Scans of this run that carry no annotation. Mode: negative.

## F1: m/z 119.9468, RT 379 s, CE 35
73.9720(8) / 66.9938(7) / 61.9880(100) / 55.9964(8)

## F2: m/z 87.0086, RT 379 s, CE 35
82.7953(95) / 70.0797(96) / 64.0907(100) / 62.8619(94) / 60.6795(99) /
58.6869(83) / 57.0651(85) / 51.8685(90)

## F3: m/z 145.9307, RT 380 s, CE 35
106.7553(32) / 68.1190(27) / 61.9879(100) / 58.7055(27) / 51.8414(37) /
51.7135(31)

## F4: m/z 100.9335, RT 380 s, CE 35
95.9482(100) / 93.8927(79) / 89.9936(81) / 88.0415(87) / 84.9897(83) /
79.8900(95) / 76.0488(91) / 68.0958(89) / 62.8898(86) / 59.0872(92) /
54.8926(87) / 52.9994(85) / 52.9594(94) / 50.0621(78)

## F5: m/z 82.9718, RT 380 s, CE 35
79.3442(90) / 63.6548(100) / 52.8050(81) / 50.6891(88)

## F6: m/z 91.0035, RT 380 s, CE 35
73.4822(94) / 65.3496(100) / 64.9339(91) / 58.0088(95)

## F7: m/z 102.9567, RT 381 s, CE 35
96.0487(100) / 94.1319(94) / 88.8933(98) / 88.0442(94)

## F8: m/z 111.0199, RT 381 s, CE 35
111.0195(100) / 80.4972(48) / 73.1271(47) / 70.8211(44) / 67.1068(48) /
65.5117(51) / 61.2292(44) / 60.8456(43) / 59.1200(44) / 57.1698(43) /
55.5205(47) / 53.4887(41) / 50.9893(43) / 50.1155(42)

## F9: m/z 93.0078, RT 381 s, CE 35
88.6788(90) / 85.5384(80) / 73.4763(91) / 66.2108(100) / 55.0278(77)

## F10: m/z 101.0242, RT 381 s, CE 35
79.1696(93) / 75.4650(97) / 66.0734(95) / 62.1104(93) / 61.5701(100)

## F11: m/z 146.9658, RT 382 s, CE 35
61.9881(100)

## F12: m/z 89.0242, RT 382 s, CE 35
89.0241(100) / 84.5839(19) / 82.8371(18) / 78.4154(19) / 63.2972(19) /
63.2033(18) / 61.6875(19) / 57.9168(19)

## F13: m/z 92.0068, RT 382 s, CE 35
81.8184(93) / 70.9076(91) / 66.7318(100) / 53.6749(99) / 51.0973(94)

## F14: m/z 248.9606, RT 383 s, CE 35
246.8190(6) / 136.9091(10) / 114.0678(6) / 112.9853(100) / 92.9195(12) /
65.0941(6) / 61.9879(6) / 61.0273(6) / 54.0750(6)

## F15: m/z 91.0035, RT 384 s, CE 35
83.3717(87) / 74.8484(100) / 57.8582(85) / 54.0554(90) / 51.2886(82)

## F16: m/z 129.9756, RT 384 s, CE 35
61.9881(100)

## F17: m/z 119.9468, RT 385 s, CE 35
105.2680(6) / 98.8134(8) / 96.1134(6) / 95.9422(6) / 92.6499(7) /
61.9881(100)

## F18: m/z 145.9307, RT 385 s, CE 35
109.8603(25) / 81.9905(24) / 66.0067(23) / 61.9879(100) / 54.0130(30)

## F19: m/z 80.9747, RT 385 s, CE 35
69.0611(100) / 63.9869(83) / 63.4787(75) / 61.2043(71) / 58.8923(75) /
58.4771(80)

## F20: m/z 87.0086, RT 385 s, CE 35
63.6174(100) / 58.8126(99) / 58.3170(91) / 56.4737(92) / 55.9551(94) /
55.4914(98) / 52.8931(94)

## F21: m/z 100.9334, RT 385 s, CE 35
95.6776(92) / 81.9797(100) / 67.2346(86) / 55.6795(94) / 51.6966(99)

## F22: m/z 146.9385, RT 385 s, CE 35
61.9881(100)

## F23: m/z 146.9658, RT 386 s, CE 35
61.9881(100)

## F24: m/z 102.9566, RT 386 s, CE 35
101.1516(87) / 96.0985(100) / 87.9562(93) / 87.1047(85) / 55.7434(85) /
52.8278(97) / 52.3205(91) / 51.2593(85)

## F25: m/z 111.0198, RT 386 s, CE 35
111.0195(100) / 109.4177(57) / 97.2410(57) / 88.2506(54) / 83.9809(51) /
75.5856(66) / 58.9899(52)

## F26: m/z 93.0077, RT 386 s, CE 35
80.6114(98) / 78.9786(100) / 76.1136(92) / 66.9423(91) / 64.1238(94) /
62.3693(86) / 58.6748(96) / 55.9475(84) / 55.8116(82) / 54.5632(85) /
51.4110(92)

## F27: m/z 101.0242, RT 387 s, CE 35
87.9326(100) / 75.6475(95) / 58.0401(89) / 51.8320(100)

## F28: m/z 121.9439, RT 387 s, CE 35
102.0108(28) / 94.0294(47) / 85.9034(24) / 70.9855(28) / 64.0513(29) /
61.9879(100)

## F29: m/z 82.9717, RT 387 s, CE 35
59.8264(100) / 52.2606(100)

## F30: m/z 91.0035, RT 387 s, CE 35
69.9115(94) / 65.1490(81) / 64.0222(79) / 63.4383(100) / 59.5248(89) /
57.9744(92) / 51.2490(88)

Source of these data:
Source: Vibrio cholerae
MS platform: Thermo Fusion Orbitrap
Run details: material: bacterial cells; method: rp neg; strain: N16961 background; factor: mutanat; sample source: Bacterial origin
Study: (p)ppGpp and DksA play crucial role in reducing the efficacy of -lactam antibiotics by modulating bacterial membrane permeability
